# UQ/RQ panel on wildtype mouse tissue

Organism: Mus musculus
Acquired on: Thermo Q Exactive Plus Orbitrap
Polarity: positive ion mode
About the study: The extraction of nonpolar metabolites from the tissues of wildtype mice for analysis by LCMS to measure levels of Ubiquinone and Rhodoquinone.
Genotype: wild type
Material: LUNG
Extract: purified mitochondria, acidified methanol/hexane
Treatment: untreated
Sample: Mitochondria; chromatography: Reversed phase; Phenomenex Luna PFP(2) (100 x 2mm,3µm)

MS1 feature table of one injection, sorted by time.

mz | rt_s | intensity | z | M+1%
882.788 | 329 | 2.6e4 | - | -
935.698 | 329 | 2.6e4 | - | -
746.557 | 329 | 2.5e4 | - | -
618.609 | 329 | 2.3e4 | - | -
745.664 | 329 | 2.1e4 | - | -
744.656 | 329 | 2.0e4 | - | -
791.551 | 329 | 1.9e4 | - | -
688.610 | 329 | 1.7e4 | - | -
683.632 | 329 | 1.6e4 | - | -
830.726 | 329 | 1.6e4 | - | -
629.603 | 329 | 1.5e4 | - | -
743.540 | 330 | 3.4e4 | - | -
730.566 | 330 | 3.3e4 | - | -
977.712 | 330 | 2.4e4 | - | -
811.728 | 330 | 2.2e4 | - | -
931.775 | 330 | 1.7e4 | - | -
741.671 | 330 | 1.5e4 | - | -
754.559 | 330 | 1.5e4 | - | -
694.669 | 331 | 3.0e4 | - | -
748.548 | 331 | 2.7e4 | - | -
938.766 | 331 | 2.6e4 | - | -
927.762 | 331 | 2.1e4 | - | -
720.705 | 331 | 2.0e4 | - | -
695.692 | 331 | 1.9e4 | - | -
797.720 | 331 | 1.7e4 | - | -
826.733 | 331 | 1.6e4 | - | -
722.706 | 331 | 1.4e4 | - | -
939.698 | 331 | 5.1e4 | 1 | 60
972.780 | 331 | 4.3e4 | - | -
898.718 | 331 | 3.7e4 | - | -
750.525 | 331 | 3.2e4 | - | -
796.527 | 331 | 3.1e4 | - | -
908.811 | 331 | 3.1e4 | - | -
904.796 | 331 | 2.8e4 | - | -
910.693 | 331 | 2.7e4 | - | -
748.715 | 331 | 2.6e4 | - | -
727.462 | 331 | 2.5e4 | - | -
839.741 | 331 | 2.2e4 | - | -
806.761 | 331 | 2.2e4 | - | -
859.674 | 331 | 2.1e4 | - | -
605.403 | 331 | 1.9e4 | - | -
776.735 | 331 | 1.9e4 | - | -
790.579 | 331 | 1.8e4 | - | -
778.728 | 331 | 1.7e4 | - | -
978.728 | 331 | 1.4e4 | - | -
736.691 | 331 | 1.4e4 | - | -
905.777 | 331 | 1.3e4 | - | -
725.676 | 331 | 1.3e4 | - | -
883.695 | 332 | 4.2e4 | 1 | 79
878.769 | 332 | 3.6e4 | 1 | 60
655.495 | 332 | 2.7e4 | - | -
827.715 | 332 | 2.4e4 | - | -
601.456 | 332 | 2.3e4 | - | -
764.714 | 332 | 2.3e4 | - | -
853.759 | 332 | 2.2e4 | - | -
845.665 | 332 | 2.2e4 | - | -
669.621 | 332 | 2.1e4 | - | -
766.730 | 332 | 1.9e4 | - | -
776.571 | 332 | 1.7e4 | - | -
769.679 | 332 | 1.6e4 | - | -
811.556 | 332 | 1.5e4 | - | -
834.771 | 332 | 1.5e4 | - | -
876.794 | 332 | 1.4e4 | - | -
784.566 | 332 | 1.4e4 | - | -
835.575 | 332 | 2.1e4 | - | -
932.796 | 332 | 1.8e4 | - | -
749.538 | 332 | 1.6e4 | - | -
851.758 | 332 | 1.4e4 | - | -
826.713 | 332 | 1.4e4 | - | -
656.510 | 333 | 2.2e4 | - | -
927.749 | 333 | 1.9e4 | - | -
794.743 | 333 | 1.7e4 | - | -
801.494 | 333 | 1.3e4 | - | -
679.679 | 334 | 3.4e4 | - | -
889.790 | 334 | 3.0e4 | - | -
880.766 | 334 | 2.6e4 | - | -
975.758 | 334 | 2.4e4 | - | -
683.636 | 334 | 3.5e4 | - | -
815.668 | 334 | 2.5e4 | - | -
881.758 | 334 | 2.1e4 | - | -
902.780 | 334 | 1.8e4 | - | -
612.507 | 334 | 1.7e4 | - | -
684.652 | 334 | 1.6e4 | - | -
930.769 | 334 | 1.4e4 | - | -
678.678 | 335 | 4.6e4 | - | -
925.712 | 335 | 4.4e4 | - | -
951.720 | 335 | 3.4e4 | 1 | 51
912.742 | 335 | 2.2e4 | - | -
948.774 | 335 | 2.3e4 | - | -
659.509 | 335 | 1.8e4 | - | -
929.753 | 335 | 1.6e4 | - | -
819.598 | 336 | 2.1e4 | - | -
753.673 | 336 | 1.6e4 | - | -
837.766 | 336 | 1.4e4 | - | -
966.712 | 337 | 2.2e4 | - | -
821.653 | 337 | 2.0e4 | - | -
997.811 | 337 | 1.5e4 | - | -
926.719 | 337 | 3.2e4 | - | -
816.715 | 338 | 5.2e4 | - | -
901.722 | 338 | 2.8e4 | - | -
